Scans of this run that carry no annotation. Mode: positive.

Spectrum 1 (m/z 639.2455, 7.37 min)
463.247 13
465.189 14
479.199 11
480.211 42
491.263 13
517.222 26
535.235 43
536.235 21
551.230 13
552.237 86
553.243 38
561.219 18
562.227 12
579.221 57
580.228 31
595.251 27
621.240 38
639.248 100

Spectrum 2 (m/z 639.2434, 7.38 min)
465.191 16
479.208 21
480.215 21
506.192 21
517.222 45
518.229 22
535.235 63
536.224 25
552.237 90
553.253 31
561.210 18
562.219 21
563.255 18
579.219 100
580.227 46
621.233 45
622.232 39
639.251 73

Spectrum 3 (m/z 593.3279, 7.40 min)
182.118 9
231.111 7
245.225 11
300.088 7
326.217 7
327.130 7
365.191 10
401.247 8
459.208 7
467.377 7
491.263 7
503.210 9
503.308 7
527.402 8
531.286 15
549.195 7
555.285 8
593.328 100

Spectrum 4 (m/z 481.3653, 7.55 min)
196.120 14
201.173 11
208.850 14
217.195 10
229.159 12
231.173 14
247.201 10
251.144 14
315.257 11
369.321 12
393.232 10
396.160 12
439.319 14
439.470 13
440.322 13
467.317 17
479.263 19
481.368 100

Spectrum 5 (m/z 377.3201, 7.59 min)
183.114 12
192.185 18
197.130 14
197.184 14
199.135 18
212.152 22
223.146 15
226.169 13
228.154 13
237.166 27
248.092 12
251.178 13
252.189 23
253.197 17
303.198 12
311.298 14
319.217 13
377.323 100

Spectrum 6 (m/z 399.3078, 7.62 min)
189.164 5
223.112 11
235.128 7
270.271 6
274.125 11
280.220 11
285.108 8
293.296 13
317.202 10
324.329 8
331.242 11
339.216 9
343.216 8
364.348 8
379.313 11
382.373 13
397.242 20
399.310 100

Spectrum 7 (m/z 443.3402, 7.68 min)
175.154 100
187.074 83
201.168 56
213.123 62
217.012 55
220.171 58
227.180 80
251.141 59
252.155 62
263.170 59
281.220 62
283.164 67
307.783 64
335.187 58
354.195 66
381.319 72
425.226 70
441.343 66

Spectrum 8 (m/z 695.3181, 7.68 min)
194.115 10
197.115 12
227.131 11
228.125 9
265.177 11
309.078 9
313.247 10
405.219 9
441.341 12
514.421 13
519.245 10
575.258 10
635.292 100
636.291 46
637.293 21
668.335 10
669.373 11
693.448 12

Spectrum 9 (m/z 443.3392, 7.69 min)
182.949 6
189.161 6
193.156 5
201.089 12
224.020 5
227.185 6
229.073 6
229.195 6
239.178 5
249.123 6
298.225 7
316.017 5
360.299 6
378.035 8
409.308 6
423.276 5
441.331 6
443.336 100

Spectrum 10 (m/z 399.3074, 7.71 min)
189.098 6
191.104 7
201.168 10
229.075 9
264.271 5
272.086 10
299.206 6
311.145 6
312.206 10
313.291 5
325.286 9
377.135 4
380.318 5
381.166 5
381.316 5
395.227 4
396.228 6
399.307 100

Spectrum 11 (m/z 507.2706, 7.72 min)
187.111 9
191.105 10
198.074 9
199.142 8
201.159 7
239.174 11
249.114 12
260.131 9
278.074 7
372.794 8
446.402 7
453.405 12
477.117 8
479.356 7
488.016 7
504.332 13
505.319 10
507.268 100

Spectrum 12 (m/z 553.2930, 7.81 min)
196.106 20
236.116 16
301.212 15
317.079 39
318.084 25
319.066 15
332.099 67
332.195 15
333.108 67
365.873 16
382.764 24
408.303 15
413.168 24
523.265 15
533.243 24
535.282 24
551.261 50
553.299 100

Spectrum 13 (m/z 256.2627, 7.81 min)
225.076 7
230.175 11
254.251 8
256.260 100

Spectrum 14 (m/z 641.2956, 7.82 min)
203.216 3
223.144 3
246.169 4
269.186 4
279.219 4
335.082 4
409.174 4
409.245 4
421.700 4
480.211 5
581.280 11
582.336 4
596.262 4
606.299 5
609.271 10
639.256 7
639.423 5
641.296 100

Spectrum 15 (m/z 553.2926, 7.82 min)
173.123 16
183.033 14
260.157 14
262.142 15
304.245 14
317.078 34
332.108 54
333.106 41
336.192 14
464.181 21
483.238 14
495.341 16
505.203 17
516.385 14
538.429 14
550.348 43
551.266 35
553.286 100

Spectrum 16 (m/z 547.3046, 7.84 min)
187.113 13
205.159 18
233.080 34
233.193 12
245.081 13
251.091 17
273.152 12
311.125 100
312.127 33
313.139 15
323.129 12
327.117 27
380.159 12
383.135 12
423.267 15
479.361 14
514.377 13
545.322 15

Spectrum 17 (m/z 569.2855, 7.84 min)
227.067 17
303.078 8
305.122 10
317.077 68
318.086 20
330.228 8
332.100 100
334.117 9
342.154 8
427.187 9
468.216 9
495.333 8
512.248 11
537.261 95
538.266 51
551.279 8
567.319 10
567.409 16

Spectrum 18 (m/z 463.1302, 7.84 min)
187.150 18
202.088 11
223.062 25
225.046 23
226.038 12
227.024 22
255.158 9
265.026 14
269.190 11
281.048 49
282.076 9
283.033 9
283.050 11
299.059 100
300.074 25
301.054 15
408.973 13
460.400 11

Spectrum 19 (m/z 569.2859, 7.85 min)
262.148 10
298.175 13
304.156 9
317.078 48
318.121 12
332.103 58
333.110 17
411.288 10
413.167 10
467.212 14
495.314 28
513.325 25
514.329 13
531.341 17
537.258 100
538.265 34
549.353 10
551.279 9

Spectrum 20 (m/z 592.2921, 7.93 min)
181.101 11
303.228 11
383.286 15
410.362 12
501.238 13
512.366 12
513.327 18
515.243 12
532.269 100
533.275 43
557.373 15
575.364 14
577.280 14
577.379 13
589.423 12
590.287 15
590.368 14
592.286 50

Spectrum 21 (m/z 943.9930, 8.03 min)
184.077 7
197.133 6
291.035 6
337.291 7
365.274 7
373.135 6
467.307 7
481.290 100
481.391 8
482.302 51
483.291 10
498.369 8
563.498 8
572.365 7
617.539 7
677.451 6
687.350 9
868.063 7

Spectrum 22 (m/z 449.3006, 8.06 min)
180.184 9
198.132 14
201.164 12
203.149 12
205.124 9
275.196 9
277.143 7
285.177 12
292.926 7
309.786 8
352.310 7
368.270 13
377.318 16
391.180 10
395.221 8
406.193 10
447.294 13
449.305 100

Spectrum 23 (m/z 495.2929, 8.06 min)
189.166 18
197.093 13
202.164 15
206.128 14
209.058 14
235.168 15
239.119 14
263.270 15
267.148 16
282.285 14
311.067 14
342.212 15
419.248 13
449.334 19
463.326 19
492.332 13
493.326 100
495.287 22

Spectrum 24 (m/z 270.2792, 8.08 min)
201.078 15
213.110 12
213.159 13
215.120 12
270.282 100

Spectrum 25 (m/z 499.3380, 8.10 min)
192.075 7
217.163 6
223.056 10
233.154 5
235.105 5
239.062 9
250.132 6
261.188 7
345.185 7
345.242 5
429.765 6
439.288 10
442.888 5
473.302 6
479.335 6
497.272 8
497.359 10
499.340 100

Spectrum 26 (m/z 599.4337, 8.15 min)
273.109 5
319.194 37
320.196 6
323.224 5
337.204 100
338.210 21
339.240 5
355.215 18
356.219 6

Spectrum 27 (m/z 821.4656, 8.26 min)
189.130 4
215.172 4
256.961 7
278.131 3
297.140 4
317.205 3
324.249 4
333.169 4
349.164 3
409.277 3
453.260 3
478.333 4
483.312 4
492.034 3
525.345 5
660.320 3
711.398 3
821.465 100

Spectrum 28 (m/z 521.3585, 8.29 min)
198.093 12
217.161 13
219.145 12
224.114 8
231.136 13
285.191 14
357.348 8
462.324 19
463.353 11
464.281 15
467.054 10
480.263 9
481.322 10
481.365 10
504.222 9
518.354 16
519.318 11
521.366 100

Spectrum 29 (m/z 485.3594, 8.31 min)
186.142 14
197.132 12
204.112 10
208.141 11
233.195 14
237.157 10
239.178 11
251.171 11
253.192 11
286.272 16
406.402 16
414.378 10
423.290 10
423.326 11
465.481 12
467.320 11
483.373 12
485.361 100

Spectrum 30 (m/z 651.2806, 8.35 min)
337.027 8
393.084 5
525.183 25
526.179 8
581.243 100
582.251 24
591.262 5
593.280 8
594.277 5
637.305 47
638.314 7
651.282 57

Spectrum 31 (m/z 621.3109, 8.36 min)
212.926 4
300.220 3
343.231 3
433.155 12
434.150 4
477.244 3
487.208 3
515.246 5
531.235 12
532.244 5
547.223 4
559.231 7
565.242 11
566.241 6
591.259 19
592.259 4
619.445 6
621.309 100

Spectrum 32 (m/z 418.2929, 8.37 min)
209.114 10
211.148 10
221.094 9
234.139 13
256.096 8
283.214 8
306.166 55
349.209 9
385.192 10
398.345 9
415.256 7
416.354 8
418.292 100

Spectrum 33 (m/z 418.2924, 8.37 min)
171.114 12
181.056 8
199.143 9
201.160 8
225.163 9
233.100 8
251.114 12
261.087 9
271.244 7
283.266 8
306.165 52
307.162 11
314.277 7
405.354 5
416.280 10
418.290 100

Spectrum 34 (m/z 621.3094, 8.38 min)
253.130 6
261.220 4
287.051 6
295.109 4
433.150 8
487.213 4
533.244 10
545.260 8
547.225 5
561.252 25
562.249 8
563.241 6
565.252 16
573.205 7
591.272 5
593.276 21
619.430 25
621.305 100

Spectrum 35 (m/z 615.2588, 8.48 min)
193.119 13
195.112 9
197.080 9
203.182 11
240.982 11
293.181 11
301.212 11
340.200 9
345.244 9
429.355 8
447.260 9
510.192 16
539.240 100
540.244 42
541.248 9
612.426 42
612.911 29
613.417 14

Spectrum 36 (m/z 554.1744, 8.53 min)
169.952 14
193.202 16
208.108 15
223.063 75
225.043 100
226.064 17
227.026 28
266.998 32
281.050 27
285.009 83
287.006 20
299.061 68
300.064 66
301.061 21
355.071 92
359.029 18
379.234 20
449.304 16

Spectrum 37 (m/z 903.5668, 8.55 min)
204.081 17
425.356 18
463.286 100
464.281 55
477.334 18
487.375 15
547.264 36
575.257 44
576.272 40
607.258 23
618.309 15
625.258 17
661.297 66
662.309 31
690.517 15
813.616 16
843.529 15
901.558 19

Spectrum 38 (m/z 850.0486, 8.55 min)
184.076 6
202.121 6
321.203 6
347.011 6
464.284 8
491.308 6
522.356 7
575.507 8
668.633 8
768.175 7
791.408 6
808.002 100
809.012 12
811.547 8
846.587 8
847.563 7
847.649 11
848.464 9

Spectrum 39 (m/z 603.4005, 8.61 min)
167.067 10
210.122 6
211.146 6
223.148 13
227.181 6
251.139 8
260.126 6
301.191 7
334.159 6
361.223 10
409.268 10
488.292 7
491.282 17
505.355 6
543.372 23
544.381 7
545.386 9
603.395 100

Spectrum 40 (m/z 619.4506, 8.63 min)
196.086 14
201.136 14
205.096 13
229.160 27
253.143 13
263.159 16
267.197 14
271.205 21
293.171 17
369.361 14
376.294 13
498.279 15
505.290 16
557.394 24
568.398 14
576.370 15
583.439 13
617.413 100

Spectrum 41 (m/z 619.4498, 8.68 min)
201.132 31
211.075 23
284.213 22
291.232 22
299.200 21
321.198 23
337.013 21
380.119 21
383.270 29
393.264 26
438.715 38
530.346 23
533.398 27
545.349 21
561.252 51
562.252 100
577.425 23
617.461 49

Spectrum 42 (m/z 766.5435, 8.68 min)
184.070 8
191.150 10
200.098 11
237.100 11
279.232 8
308.271 8
364.175 8
369.252 9
402.153 8
422.265 9
547.383 9
576.292 9
588.481 9
667.052 9
763.480 8
763.565 10
764.430 10
766.542 100

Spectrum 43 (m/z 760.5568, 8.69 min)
184.073 61
257.225 38
258.235 24
261.226 30
272.259 100
273.220 33
273.258 23
274.227 21
275.239 34
278.247 30
290.249 57
291.250 21
292.264 30
308.260 64
309.261 24
392.313 21
436.340 31
546.482 31

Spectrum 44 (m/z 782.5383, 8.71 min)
184.075 31
201.039 42
203.051 14
312.120 10
320.254 20
390.296 25
392.306 11
404.320 17
554.324 31
568.348 9
582.361 11
583.367 9
584.384 13
612.367 15
764.530 15
765.534 13
780.472 9
782.537 100

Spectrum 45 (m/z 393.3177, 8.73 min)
179.083 12
181.099 18
195.115 21
197.133 15
207.114 32
208.124 25
209.132 56
211.146 14
221.132 22
222.135 13
223.151 30
234.138 30
235.148 69
236.150 24
249.162 92
250.170 100
251.177 53
375.303 63

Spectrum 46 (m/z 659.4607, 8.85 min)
233.172 49
267.101 27
293.173 40
357.200 61
389.250 73
390.253 31
447.288 64
473.235 33
505.331 56
515.242 40
563.363 38
564.388 33
575.267 100
576.284 39
600.393 27
602.353 51
657.417 37
657.476 31

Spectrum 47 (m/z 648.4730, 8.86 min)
211.153 20
215.115 21
231.180 16
243.097 19
271.137 16
293.210 15
294.214 17
414.252 14
454.157 15
456.297 16
510.484 21
568.411 45
590.397 42
591.406 23
645.445 40
646.429 100
646.482 14
646.518 14

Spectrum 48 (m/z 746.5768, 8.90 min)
184.075 50
259.240 85
272.260 88
276.269 88
277.257 45
278.255 65
282.282 77
294.280 100
311.111 45
368.319 43
491.363 38
530.492 59
548.505 47
549.509 39
567.515 57
686.331 69
743.462 36
744.455 45

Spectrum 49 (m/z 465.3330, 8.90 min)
177.053 8
179.104 9
272.087 7
281.052 6
283.263 6
289.249 6
299.060 9
329.174 9
331.138 8
353.196 5
387.091 8
387.326 7
402.362 8
410.349 8
447.321 13
448.330 6
463.355 6
465.334 100

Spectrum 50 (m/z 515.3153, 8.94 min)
233.079 31
311.128 100
312.133 19

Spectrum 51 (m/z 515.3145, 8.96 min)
177.129 4
205.192 9
215.044 4
231.059 6
233.083 30
234.083 9
251.096 8
311.128 100
312.127 12

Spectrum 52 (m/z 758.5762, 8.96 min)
184.073 68
245.232 21
247.244 13
257.226 45
258.226 16
274.251 40
275.234 52
276.239 22
280.264 39
286.274 100
292.264 55
300.285 17
310.275 35
542.488 27
560.503 53
561.492 14
575.506 18
576.506 21

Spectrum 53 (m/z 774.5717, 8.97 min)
184.072 19
245.222 25
257.225 36
261.217 32
274.229 24
274.248 29
275.239 28
278.250 18
286.273 100
290.251 40
291.248 25
292.264 68
308.255 60
382.332 17
451.360 21
542.485 21
560.501 26
594.511 33

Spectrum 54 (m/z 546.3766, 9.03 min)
183.064 16
206.074 6
265.139 7
268.084 5
293.289 4
376.176 7
377.193 16
389.260 4
432.239 8
433.235 4
434.250 40
435.249 18
437.222 6
489.316 12
543.438 4
544.366 7
544.402 4
546.375 100

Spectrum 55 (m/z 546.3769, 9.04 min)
183.067 15
223.094 7
237.072 4
280.149 4
348.292 4
376.172 8
378.194 6
432.237 7
434.247 26
435.249 5
436.258 4
437.226 8
438.211 9
489.321 10
512.439 4
523.343 5
544.359 18
546.377 100

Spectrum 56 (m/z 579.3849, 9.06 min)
206.097 9
208.216 11
214.099 8
227.120 8
255.112 10
260.202 9
354.126 9
364.231 8
463.354 8
465.244 27
467.262 19
468.270 13
537.349 9
563.491 9
577.369 47
577.405 20
577.459 14
579.383 100

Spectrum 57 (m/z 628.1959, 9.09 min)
223.066 40
224.065 12
225.042 36
248.126 10
266.137 37
266.997 21
281.048 21
285.009 56
286.010 11
293.170 18
299.063 53
301.063 13
355.070 100
356.070 28
357.067 26
359.028 35
360.024 10
373.081 15

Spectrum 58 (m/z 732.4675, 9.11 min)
201.166 3
263.236 4
277.229 3
279.158 4
306.171 17
363.118 4
500.291 4
560.309 7
561.322 4
573.489 5
574.484 3
620.342 4
671.467 3
672.445 15
673.445 9
674.462 3
730.466 4
732.467 100

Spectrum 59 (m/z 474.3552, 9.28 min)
183.059 3
189.164 2
197.079 5
198.081 3
202.167 2
203.176 2
211.096 3
221.152 3
249.163 3
301.143 3
325.288 3
331.255 2
362.231 56
363.235 16
365.247 3
413.255 3
439.362 5
474.354 100

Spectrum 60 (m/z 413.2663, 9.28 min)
189.015 100
189.164 23
190.020 17
191.021 37
199.146 19
201.164 27
213.162 34
215.178 15
241.196 28
254.249 23
255.213 36
257.057 15
259.164 19
301.141 91
304.079 15
315.316 15
395.367 39
413.269 72

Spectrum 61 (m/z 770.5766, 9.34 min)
184.074 100
185.132 17
245.223 21
273.222 71
276.266 49
278.248 21
282.278 44
290.251 84
291.258 41
300.292 42
308.257 24
342.300 28
364.314 18
420.351 40
421.353 29
438.361 21
572.502 31
590.511 41

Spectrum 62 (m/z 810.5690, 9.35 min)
184.071 15
190.099 5
312.289 5
313.109 5
348.288 5
384.170 8
522.785 5
532.357 5
628.173 10
640.407 5
666.420 100
667.420 32
668.433 8
690.439 5
776.525 6
793.571 9
808.552 7
810.566 18

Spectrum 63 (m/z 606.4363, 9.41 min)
177.085 10
189.127 19
217.122 19
235.132 28
258.147 51
259.152 14
276.159 100
294.172 14
322.165 58
323.165 19
336.182 65
337.187 22
364.176 20
382.185 18
434.287 51
435.291 30
494.303 19
606.439 32

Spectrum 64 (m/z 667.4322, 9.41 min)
200.087 5
269.089 5
273.125 5
283.108 10
295.107 10
301.113 9
311.108 16
312.104 9
313.117 8
315.090 5
329.112 100
330.115 20
357.106 95
358.113 14
371.125 6
389.134 40
390.135 12
665.504 5

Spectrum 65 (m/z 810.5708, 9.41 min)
236.180 6
306.163 6
323.137 6
348.289 9
384.159 7
423.322 11
423.366 9
575.492 6
576.509 6
608.290 8
666.418 100
667.418 31
668.436 8
778.538 7
792.552 17
793.565 8
794.633 6
808.560 12

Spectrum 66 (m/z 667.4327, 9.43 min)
213.165 10
237.114 9
252.275 9
267.084 10
282.094 9
295.106 16
329.116 100
330.112 22
339.102 10
351.167 11
357.108 75
359.085 12
389.136 28
417.226 10
423.363 12
665.419 12
665.474 11
667.440 9

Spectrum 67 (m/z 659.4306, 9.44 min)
247.127 10
285.092 23
287.089 11
292.158 21
313.085 62
314.078 16
321.110 11
323.129 14
331.092 67
334.122 11
337.094 11
347.119 15
349.104 15
381.133 33
468.391 11
515.247 13
599.435 14
657.430 100

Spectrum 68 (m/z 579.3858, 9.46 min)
195.128 17
196.072 16
245.188 16
292.266 24
305.226 18
343.193 19
349.219 19
397.205 18
409.183 21
465.251 56
467.255 38
514.627 16
517.343 15
537.339 19
550.197 15
576.418 25
577.370 93
579.385 100

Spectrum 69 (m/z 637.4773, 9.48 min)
177.053 24
223.143 67
251.141 17
269.147 38
307.205 19
335.268 16
353.205 62
354.206 19
363.257 28
381.275 100
395.293 16
423.288 58
441.296 50
465.327 38
553.414 30
577.454 27
578.463 19
637.475 20

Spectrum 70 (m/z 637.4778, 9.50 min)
223.144 67
234.114 19
251.138 62
269.149 50
311.160 41
353.206 72
363.265 41
381.275 87
382.282 29
395.287 27
423.282 100
441.295 46
465.327 50
466.331 35
493.397 21
553.419 73
554.424 20
577.454 24

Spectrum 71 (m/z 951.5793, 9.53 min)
491.372 13
493.387 21
503.242 36
504.245 15
505.381 13
601.514 16
613.270 18
673.279 50
674.287 17
675.283 17
707.297 26
882.762 15
933.578 26
934.578 16
947.583 15
948.597 16
949.565 16
951.578 100

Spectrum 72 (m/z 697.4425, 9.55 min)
217.108 10
303.130 11
309.084 11
313.113 17
327.096 36
345.103 13
355.094 55
356.098 11
359.124 83
360.126 13
361.128 11
373.102 62
387.118 100
388.120 25
419.138 51
420.141 15
597.490 11
695.455 14

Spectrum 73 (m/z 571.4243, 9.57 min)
174.115 9
193.049 13
195.067 16
207.069 9
209.118 13
210.137 12
211.059 17
213.078 100
214.073 12
235.145 10
239.101 10
258.118 9
303.080 11
307.168 11
316.267 10
340.863 10
550.412 10
555.484 13

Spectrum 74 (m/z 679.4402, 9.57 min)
219.069 8
221.079 16
237.077 10
237.110 8
239.091 47
240.088 11
256.019 8
257.100 18
265.179 8
507.284 8
567.328 13
617.400 12
619.417 16
620.409 12
677.419 33
677.470 12
677.554 8
679.442 100

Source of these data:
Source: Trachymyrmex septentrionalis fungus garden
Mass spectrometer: maXis
This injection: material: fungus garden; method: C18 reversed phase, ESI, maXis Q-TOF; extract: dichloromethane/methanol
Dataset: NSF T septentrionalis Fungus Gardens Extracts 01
